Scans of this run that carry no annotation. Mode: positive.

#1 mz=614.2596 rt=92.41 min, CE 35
strong (>30%): 595.4454 596.4038
medium (5-30%): 247.0358 307.2508 352.2714 425.1838 432.2914 441.3411 453.1935 461.3617 465.0182 515.0374 553.5646 565.2640 568.3378 577.6577 578.2876 582.9828

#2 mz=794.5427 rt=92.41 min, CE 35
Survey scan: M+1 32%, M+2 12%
strong (>30%): 776.2459
medium (5-30%): 357.1396 535.9177 579.4204 599.4975 609.4223 613.6719 620.3306 632.0095 642.7608 722.8742 723.7936 737.5135 748.4466 758.5494 773.0539 776.9788 785.3461

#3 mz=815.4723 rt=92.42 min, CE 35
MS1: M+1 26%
strong (>30%): 491.4421 507.4371 519.4815 537.4286 565.3778 796.5119 797.5936
medium (5-30%): 347.1466 505.2917 521.5352 522.4575 523.3508 527.3620 533.4143 549.2930 689.5673 757.6545 771.6832

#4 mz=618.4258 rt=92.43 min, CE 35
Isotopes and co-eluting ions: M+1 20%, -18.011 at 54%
strong (>30%): 582.6426 599.6411 600.5500
medium (5-30%): 221.0950 225.1101 233.2284 255.0782 271.0757 287.2296 337.2922 383.1258 427.3363 477.5084 490.4329 525.4462 561.2180 581.8787 601.6524

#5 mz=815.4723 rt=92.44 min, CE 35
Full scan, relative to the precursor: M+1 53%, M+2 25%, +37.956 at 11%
strong (>30%): 347.1727 491.4468 519.2890 537.4752 796.4833 797.5242
medium (5-30%): 505.4686 507.4424 521.6309 522.4177 523.4456 527.2649 549.6222 551.1331 565.3742 703.0895 731.2294 769.1221

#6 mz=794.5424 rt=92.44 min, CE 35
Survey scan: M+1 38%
strong (>30%): 632.2369 776.5419
medium (5-30%): 568.4391 613.9510 616.8035 622.7224 640.6636 657.3351 660.7194 671.7237 676.5812 681.4321 736.9260 741.1387 750.6953 762.3597 767.6565 777.7247

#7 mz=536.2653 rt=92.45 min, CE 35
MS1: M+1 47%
strong (>30%): 505.2252
medium (5-30%): 384.9683 399.0060 487.3046 517.4370 518.3366
weak (<5%): 263.0661 265.1751 383.1582 466.2787 475.1591 490.1655

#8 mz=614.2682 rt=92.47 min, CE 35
strong (>30%): 595.4794 596.3940
medium (5-30%): 227.1993 362.7365 365.3584 367.4393 377.3047 387.4026 398.2596 415.3792 427.0811 441.2483 487.8064 539.3466 542.0583 567.2496 577.5861 597.3649

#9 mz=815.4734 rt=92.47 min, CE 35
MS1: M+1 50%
strong (>30%): 347.2217 491.4294 507.3409 519.5280 523.3300 537.2763 796.4346 797.4938
medium (5-30%): 505.4344 506.4575 549.0983 565.4491 625.2711 653.5297 681.3299 703.4589 717.5595 768.9497

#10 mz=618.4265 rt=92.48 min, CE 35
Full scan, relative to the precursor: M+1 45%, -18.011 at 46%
strong (>30%): 582.5534 599.5032 600.5203
medium (5-30%): 203.1182 221.1447 235.2479 299.2990 307.0457 374.4132 413.9279 483.4686 519.2808 520.4072 525.5013 560.7695 581.4808 583.3978 601.4048

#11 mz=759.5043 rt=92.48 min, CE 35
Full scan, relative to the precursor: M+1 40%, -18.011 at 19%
strong (>30%): 465.2169 509.5115 569.4565 715.6425 740.7914 741.5244
medium (5-30%): 476.7050 491.1442 519.5497 589.3164 609.4995 673.4171 697.5676 699.2446 709.6396 716.4542 723.5635 742.6807

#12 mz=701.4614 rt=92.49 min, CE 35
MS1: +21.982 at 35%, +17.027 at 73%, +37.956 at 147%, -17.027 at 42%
strong (>30%): 491.4235 657.5419 682.5409 683.4409
medium (5-30%): 349.2837 377.2556 407.4125 451.2571 461.2360 489.2328 529.1600 539.3989 560.7490 567.2358 575.5193 589.0306 625.8705 641.4351

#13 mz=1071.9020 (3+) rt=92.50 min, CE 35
strong (>30%): 682.4841 722.9846 761.6786 763.9001 902.2091 911.7083 957.8168 1014.6787 1035.3242 1053.7996 1054.8057 1260.3784 1292.7974
medium (5-30%): 791.1130 813.9241 939.0782 999.6514 1355.7318

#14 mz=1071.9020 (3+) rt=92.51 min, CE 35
strong (>30%): 362.2455 524.4828 723.2021 790.9764 795.5315 810.8594 857.8909 943.5454 983.2703 987.6364 1035.4641 1040.1322 1053.4915
medium (5-30%): 419.4776 777.3605 808.9568 885.5697 969.5121

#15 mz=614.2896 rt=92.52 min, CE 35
strong (>30%): 595.5240 596.4655
medium (5-30%): 293.1801 309.1726 397.4254 434.3890 459.3666 519.5192 521.5457 539.3271 540.5791 553.3446 555.5282 565.1407 567.5263 578.5031 583.3504 597.3895

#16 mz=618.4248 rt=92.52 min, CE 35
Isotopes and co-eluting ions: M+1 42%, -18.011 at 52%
strong (>30%): 582.3375 599.6652 600.5517
medium (5-30%): 215.1527 221.2128 253.2067 283.0146 299.1851 350.1769 360.4261 383.3764 414.3542 457.5211 477.3643 525.4675 569.1559 573.0722 583.2390

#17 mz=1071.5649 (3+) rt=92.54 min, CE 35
strong (>30%): 496.5277 697.9786 715.8268 938.7019 1011.9634 1053.6421 1054.6511
medium (5-30%): 382.2997 524.5108 635.8899 683.4495 793.3367 815.4224 825.4692 891.9924 923.4623 997.5535 1022.5524

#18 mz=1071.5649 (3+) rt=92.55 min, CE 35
strong (>30%): 401.1228 484.5418 496.1904 531.3291 815.8593 845.8550 873.8383 926.9575 927.7372 945.6466 965.5427 973.1619 985.5044 1035.9255 1049.2849 1053.2610 1054.1960 1054.9604

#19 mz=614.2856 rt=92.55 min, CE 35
strong (>30%): 595.4446 596.4533
medium (5-30%): 312.2384 397.4418 415.4114 448.3809 479.5250 521.4587 525.4411 539.4540 541.2862 551.2689 556.5255 567.6351 569.3631 577.6407 578.6698 597.2280

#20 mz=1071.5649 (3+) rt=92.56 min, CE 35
strong (>30%): 387.0338 496.5088 511.2195 627.9183 629.3125 670.0876 729.5882 737.5321 752.1210 758.6281 787.5492 831.2383 881.0212 937.3636 1028.9899 1035.4139 1040.0142 1053.6127

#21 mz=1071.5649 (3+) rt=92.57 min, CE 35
strong (>30%): 745.6238 935.1823 1054.7604
medium (5-30%): 431.6168 655.5449 685.9905 697.7380 736.9910 799.8906 839.2048 844.5598 860.5792 882.4850 938.8159 990.1685 1028.5499 1037.9861 1103.4154

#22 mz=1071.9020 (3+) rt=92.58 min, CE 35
strong (>30%): 497.6140 637.7371 880.5205 983.7097 1013.7745 1035.6731 1053.7483
medium (5-30%): 399.6472 709.2891 739.7543 793.2872 875.3448 881.4735 940.5530 967.3450 1011.7423 1025.4515 1026.4559

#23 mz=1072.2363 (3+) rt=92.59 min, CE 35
strong (>30%): 762.2576 864.7997 944.4008 1054.3528
medium (5-30%): 559.2550 728.0732 729.4404 757.5851 849.3330 893.5055 937.5239 959.7250 965.7056 983.8976 1013.7910 1055.2134 1074.4857 1382.6853

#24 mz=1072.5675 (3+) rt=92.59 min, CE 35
strong (>30%): 505.7118 523.7087 598.5953 716.8467 779.5129 816.2764 930.4608 948.7568 959.8827 960.9746 985.8229 988.5708 1000.9011 1011.9380 1036.7509 1053.7533 1292.6702 1356.2935

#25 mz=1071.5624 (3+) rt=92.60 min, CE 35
strong (>30%): 399.9675 437.5347 638.4527 655.6321 740.3860 771.8021 913.8114 929.5831 935.6543 967.9551 969.2457 982.9476 1014.0308 1026.6902 1052.7051 1054.7212
medium (5-30%): 496.5431 959.6554

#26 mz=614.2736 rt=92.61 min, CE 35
strong (>30%): 595.4468 596.5154
medium (5-30%): 251.1733 335.3506 383.4656 385.1801 425.2841 431.3615 463.3547 521.3699 551.2707 553.5070 555.4124 565.4969 567.6557 569.5844 581.5421 597.5213

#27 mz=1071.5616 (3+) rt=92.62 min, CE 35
strong (>30%): 435.5216 496.0859 498.5866 760.7757 792.5043 844.5468 875.5587 915.6353 932.8053 963.1383 1025.3826 1026.8379 1035.3569 1053.7438 1054.9255 1073.8937 1220.6372
medium (5-30%): 992.7915

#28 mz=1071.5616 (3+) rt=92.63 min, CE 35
strong (>30%): 496.6468 577.6904 729.5693 816.8772 881.7842 883.5704 888.3026 955.6918 985.7205 997.6277 1011.6094 1021.8434 1025.6755 1052.7883 1054.1270
medium (5-30%): 826.7021 856.9951 1025.0656

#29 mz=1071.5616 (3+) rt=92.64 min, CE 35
strong (>30%): 713.4584 794.3760 798.3215 853.0522 960.6833 999.9255 1054.6775 1127.4075
medium (5-30%): 368.2061 477.2768 603.0756 728.6626 774.7473 883.7902 966.7822 1012.7622 1036.4797 1055.7145

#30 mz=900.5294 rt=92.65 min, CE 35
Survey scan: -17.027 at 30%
strong (>30%): 855.8801 881.3769 882.4574
medium (5-30%): 267.1747 433.4764 491.7418 504.1618 526.4401 589.3041 621.5074 660.6393 699.8893 719.3205 732.4857 753.6540 785.7173 840.7966 867.9349

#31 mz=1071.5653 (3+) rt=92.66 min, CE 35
strong (>30%): 710.6173 774.0423 884.5963 904.4510 934.4841 1054.5496
medium (5-30%): 492.3453 676.2866 759.8683 812.5387 813.7766 920.7332 960.3695 999.6174 1003.0869 1030.7841 1073.9164 1445.8633

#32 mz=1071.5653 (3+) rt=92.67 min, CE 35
strong (>30%): 525.6536 605.4919 699.9040 705.5644 710.3270 909.7372 957.7435 1055.0825 1216.7598 1235.2367 1257.3710
medium (5-30%): 498.4612 755.9415 822.5601 954.4426 1000.4496 1031.4077 1128.3843

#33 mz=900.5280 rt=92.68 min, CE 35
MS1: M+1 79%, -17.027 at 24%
strong (>30%): 699.4820 855.5641 881.7420 882.4899 883.5913
medium (5-30%): 437.3560 485.3116 491.7735 559.4391 570.7167 631.8300 686.3074 735.4973 756.3597 773.4450 800.7109 853.8517 856.4931

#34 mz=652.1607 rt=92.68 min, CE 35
strong (>30%): 271.0838 519.1432
medium (5-30%): 272.0203 520.2478 565.1691 633.4216
weak (<5%): 403.2825 433.0964 475.1779 501.3915 634.2877

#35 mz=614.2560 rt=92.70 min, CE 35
strong (>30%): 553.2676 595.5124 596.3855
medium (5-30%): 251.0802 307.3477 367.3015 429.3866 479.2674 525.2378 539.5311 555.5595 567.3858 569.4676 577.4758 578.2714 579.2349 594.9097 597.4763

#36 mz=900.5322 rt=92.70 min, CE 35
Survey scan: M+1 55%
strong (>30%): 855.7399 881.7320 882.6127
medium (5-30%): 461.3782 498.4097 543.5027 550.4537 552.3612 575.5231 589.4310 639.2022 669.4092 693.2999 765.6538 810.9927 855.1039 856.7374 863.4196

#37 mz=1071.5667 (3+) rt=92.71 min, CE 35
strong (>30%): 477.5424 497.4966 569.5654 718.5490 857.7570 868.6918 873.6168 894.1649 955.2516 1029.3569 1033.4960 1054.8916 1055.6079 1092.0549 1221.6423 1293.4363
medium (5-30%): 863.5657 1011.7350

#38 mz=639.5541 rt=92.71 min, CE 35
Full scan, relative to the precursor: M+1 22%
strong (>30%): 387.3309 389.3576 406.9724 621.5154
medium (5-30%): 219.0814 305.1019 369.3239 371.3798 406.0438 507.3557 565.3158 579.4751 580.4215 581.5846 593.4123 607.4948 611.4236 620.8311

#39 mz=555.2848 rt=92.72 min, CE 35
strong (>30%): 385.2663 536.4965 537.2525
medium (5-30%): 227.1878 253.0703 275.1702 311.2297 371.2194 383.2923 387.2048 389.1235 403.2556 411.3214 495.3277 505.2985 509.3757 522.3306 538.1971

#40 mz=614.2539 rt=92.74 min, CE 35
strong (>30%): 553.3491 595.3644 596.3709
medium (5-30%): 263.0472 345.9570 351.1448 393.2983 427.0764 509.5423 521.2230 524.4506 525.5185 554.4759 557.4966 567.4654 570.4160 577.6253 585.4914

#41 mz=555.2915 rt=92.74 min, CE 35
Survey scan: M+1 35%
strong (>30%): 385.3509 536.5234 537.4598
medium (5-30%): 205.0625 221.1702 347.2385 371.4047 373.3351 384.6654 389.2980 402.9267 425.2508 481.3868 495.2770 497.3310 509.1655 511.5629 519.6069

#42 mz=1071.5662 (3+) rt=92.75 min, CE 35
strong (>30%): 366.2426 798.6622 801.6075 874.8435 888.6870 960.8683 1020.7609 1028.9271 1042.3696 1255.5809
medium (5-30%): 675.4806 729.7833 791.3924 836.5931 939.6525 958.9396 1054.4183 1056.0309

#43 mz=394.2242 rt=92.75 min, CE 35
strong (>30%): 278.1559 296.0915
medium (5-30%): 348.3468 376.3196
weak (<5%): 125.8996 375.2619

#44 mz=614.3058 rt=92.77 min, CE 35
strong (>30%): 553.3986 595.4450 596.4910
medium (5-30%): 223.1091 261.0414 307.3782 333.3580 381.2512 432.4089 521.6591 541.3721 550.7504 552.3429 567.6066 568.3977 569.5975 577.5703 597.3738

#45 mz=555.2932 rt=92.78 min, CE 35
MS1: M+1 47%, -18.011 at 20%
strong (>30%): 385.2731 536.4976 537.4446
medium (5-30%): 206.9890 341.2426 357.1297 371.3693 387.4063 389.3350 403.4510 455.4290 481.4691 495.2849 505.3670 509.0836 518.2770 519.4421 522.4785

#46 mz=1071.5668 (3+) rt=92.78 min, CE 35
strong (>30%): 486.7511 597.5721 627.3400 675.4376 747.2720 753.7799 798.5031 827.6527 889.6987 920.0504 935.7316 956.4821 960.7479 987.3530 990.7761 1054.4309 1056.5529 1217.8102

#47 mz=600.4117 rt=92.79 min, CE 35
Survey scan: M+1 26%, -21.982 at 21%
strong (>30%): 221.1129 262.1461 507.3662 508.4914 581.4918 582.5011
medium (5-30%): 209.1632 273.2910 359.3489 364.3920 377.4430 391.2156 419.2891 423.2171 441.3835 489.4555 563.4158 564.4763

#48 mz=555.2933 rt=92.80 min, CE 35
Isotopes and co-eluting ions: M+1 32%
strong (>30%): 385.2963 537.3555
medium (5-30%): 298.3499 341.3655 343.3808 357.2977 371.4198 373.2661 383.3139 387.2181 389.2919 505.2739 510.4429 519.4510 523.1418 536.5335
weak (<5%): 356.3750 462.8549

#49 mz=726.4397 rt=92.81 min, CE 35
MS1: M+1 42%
strong (>30%): 552.8715 680.4751 694.4329 707.6387 708.6570
medium (5-30%): 253.2262 407.4356 455.2390 489.4120 500.8578 526.7410 527.8149 591.8530 642.9956 667.4914 690.5652 695.5303 703.2555

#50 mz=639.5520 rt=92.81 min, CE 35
strong (>30%): 389.3746 407.0687 621.5179
medium (5-30%): 331.3685 369.2582 371.3535 387.1549 406.3788 475.2669 579.4742 581.5381 593.3049 595.4128 603.4541 607.3742 611.5992 620.7910 622.2984

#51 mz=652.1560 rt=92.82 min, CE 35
strong (>30%): 271.0594 519.1710
medium (5-30%): 272.0827 433.1307 520.2045 565.1817 633.4575
weak (<5%): 403.1404 475.1656

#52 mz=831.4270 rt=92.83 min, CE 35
strong (>30%): 707.4427 745.5781 812.6341 813.6091
medium (5-30%): 349.4225 491.3010 507.2935 519.5323 552.3146 553.4015 681.5787 684.7151 699.1978 718.6152 739.6688 762.5493 768.6118 801.0491

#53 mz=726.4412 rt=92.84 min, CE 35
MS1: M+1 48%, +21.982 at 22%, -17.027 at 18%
strong (>30%): 666.5427 694.4465 707.8031 708.6260
medium (5-30%): 329.1524 385.0021 387.3625 395.2872 447.1606 464.5040 482.5815 489.4996 519.1209 535.4936 553.9064 599.6061 680.6791 686.2765

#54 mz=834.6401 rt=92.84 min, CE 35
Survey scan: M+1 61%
strong (>30%): 496.5027
medium (5-30%): 339.3953 419.4670 816.4924
weak (<5%): 478.4897 491.4733 760.8440 785.5613 798.5042

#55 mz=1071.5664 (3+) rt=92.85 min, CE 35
strong (>30%): 348.0664 580.5597 671.6213 708.5938 781.7405 798.8171 831.0969 905.2537 906.6086 942.3229 960.7271 972.5398 973.4487 1000.9459 1055.1836 1055.9945 1222.7064 1446.6139

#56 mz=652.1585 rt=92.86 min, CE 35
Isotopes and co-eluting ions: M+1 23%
strong (>30%): 271.0792 519.1514
medium (5-30%): 272.1053 520.1804 565.1389
weak (<5%): 403.1655 433.1067 475.1505 633.4486

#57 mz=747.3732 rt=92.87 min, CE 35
strong (>30%): 384.3350 519.3159 584.2109 605.4012 701.1439 701.9164 710.5982 728.7182 729.6037
medium (5-30%): 469.2642 470.3486 508.3386 595.3243 596.9669 649.5266 685.5223 689.5167 703.7535

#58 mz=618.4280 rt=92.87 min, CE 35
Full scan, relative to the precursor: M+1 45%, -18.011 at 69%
strong (>30%): 582.5800 599.5949 600.4233
medium (5-30%): 221.2497 225.1392 249.0977 255.3135 291.3530 299.1335 307.1682 399.3414 420.3095 427.2902 461.4523 476.3129 515.2451 525.1588 581.5099

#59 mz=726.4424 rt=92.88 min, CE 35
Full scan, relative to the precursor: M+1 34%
strong (>30%): 498.6697 519.3701 553.5810 560.4611 577.9797 617.5895 623.3019 694.2540 707.8037 708.5341
medium (5-30%): 434.2198 442.9432 542.4862 563.3372 603.0009 667.3707 681.2503 693.3546

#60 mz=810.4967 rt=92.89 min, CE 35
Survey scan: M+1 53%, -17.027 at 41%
strong (>30%): 367.3353 420.1738 438.3796 476.9324 496.3318 497.4133 529.2318 616.6743 624.3566 639.6600 676.2894 702.3248 738.6437 778.3265 791.8971 792.7299 793.7011
medium (5-30%): 750.7765

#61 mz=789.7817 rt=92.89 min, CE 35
strong (>30%): 655.0519 745.5894 771.4310
medium (5-30%): 333.2949 433.1948 499.3782 540.5623 557.6734 569.2923 571.4140 613.7557 639.7964 643.2317 659.4334 691.5400 729.6178 730.5258 772.3327

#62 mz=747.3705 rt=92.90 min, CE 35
strong (>30%): 469.3436 584.6028 603.5440 605.6401 701.4285 728.5314 729.4717
medium (5-30%): 351.1606 437.2892 519.4888 535.6069 566.6411 591.4861 606.6415 634.1555 654.9091 703.5393 715.3273

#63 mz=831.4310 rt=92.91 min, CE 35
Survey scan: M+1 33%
strong (>30%): 745.3372 812.4742 813.4780
medium (5-30%): 507.4678 553.4644 563.1745 574.8979 623.4667 666.5558 681.6129 684.7141 689.2298 707.1227 707.7312 727.6335 731.3351 771.5793 773.4315

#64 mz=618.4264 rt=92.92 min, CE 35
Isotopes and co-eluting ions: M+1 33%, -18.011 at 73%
strong (>30%): 582.5636 599.6838 600.5287
medium (5-30%): 221.1477 237.1128 255.3106 307.1624 327.3191 353.0825 383.1101 439.0969 525.6153 559.5877 561.5110 562.3177 572.0968 573.6100 581.6923

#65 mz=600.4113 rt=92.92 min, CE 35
strong (>30%): 221.0921 262.0611 507.3918 508.4999 581.4883 582.5242
medium (5-30%): 222.1959 247.2443 299.2280 365.2841 373.3189 377.4185 391.4097 441.5228 525.5395 563.3924 564.4303 583.3094

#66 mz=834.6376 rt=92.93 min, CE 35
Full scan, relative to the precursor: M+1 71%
strong (>30%): 496.5572
medium (5-30%): 339.3201 419.3280 495.9525 816.5684
weak (<5%): 313.3148 437.4936 478.5430 594.6285 635.2278 664.0961 710.6191 736.3633 762.5042

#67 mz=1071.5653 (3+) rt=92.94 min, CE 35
strong (>30%): 517.1543 799.3204 805.3873 843.4066 876.6553 901.6653 1012.0647 1053.7679
medium (5-30%): 355.3682 395.1542 515.3880 642.8184 647.9089 796.8295 813.3414 907.7489 909.3655 939.4833

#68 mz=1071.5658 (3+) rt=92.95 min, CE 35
strong (>30%): 614.2474 620.8429 747.3732 853.4526 861.0553 1008.4041 1025.5492 1035.6621 1054.1056 1055.0344 1109.5964
medium (5-30%): 361.4259 543.2814 732.7224 781.9765 911.6091 985.4136 1000.5811

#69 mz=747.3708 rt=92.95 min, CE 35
strong (>30%): 469.3913 504.4435 519.4797 561.6478 575.5759 617.3519 673.3993 701.4826 728.2897 729.3788
medium (5-30%): 437.5037 483.5510 521.2900 535.4964 583.8398 635.4753 661.1091 730.4805

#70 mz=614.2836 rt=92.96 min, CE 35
strong (>30%): 553.3622 595.4923 596.4567
medium (5-30%): 363.4135 416.9127 425.3159 432.3596 483.3160 497.0059 501.2599 521.5097 554.4279 555.3267 567.5318 568.4906 569.6360 577.4576 585.3646

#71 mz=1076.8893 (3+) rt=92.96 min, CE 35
strong (>30%): 522.2686 571.4463 619.7531 735.5450 746.4867 797.5563 842.4590 929.4319 941.8062 943.6932 949.4871 1029.6604 1033.3860 1058.3300 1059.2797
medium (5-30%): 441.2158 890.3380 1031.1381

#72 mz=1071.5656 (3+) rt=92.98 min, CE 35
strong (>30%): 493.8137 501.6725 603.2305 777.2771 783.5474 934.0151 938.6581 979.4076 1011.8632 1013.3655 1026.7900 1035.5361 1053.5366 1054.3296 1346.6210
medium (5-30%): 458.4355 739.5024 1199.2024

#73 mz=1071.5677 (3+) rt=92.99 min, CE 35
strong (>30%): 509.3226 775.6263 855.1285 867.7010 937.8636 958.7443 971.4980 981.9116 984.3369 1017.6371 1053.8314 1114.5972
medium (5-30%): 758.7288 806.8545 985.7694 987.6655 988.6254 999.7582

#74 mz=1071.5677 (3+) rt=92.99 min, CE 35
strong (>30%): 338.2732 477.4315 579.5734 712.9438 759.4086 777.1678 831.4597 852.4028 855.6075 863.7129 942.0674 983.8182 999.5052 1012.0098 1047.7225 1052.9712 1053.8354
medium (5-30%): 555.7408

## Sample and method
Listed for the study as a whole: Petroselinum crispum, blank sample
MS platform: LTQ-FT (Thermo Fisher Scientific)
Sample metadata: tissue: shoot; organism: Petroselinum crispum; cultivar: Paramount; treatment: cultivation shelf grown
Title: LC-MS analysis of parsley
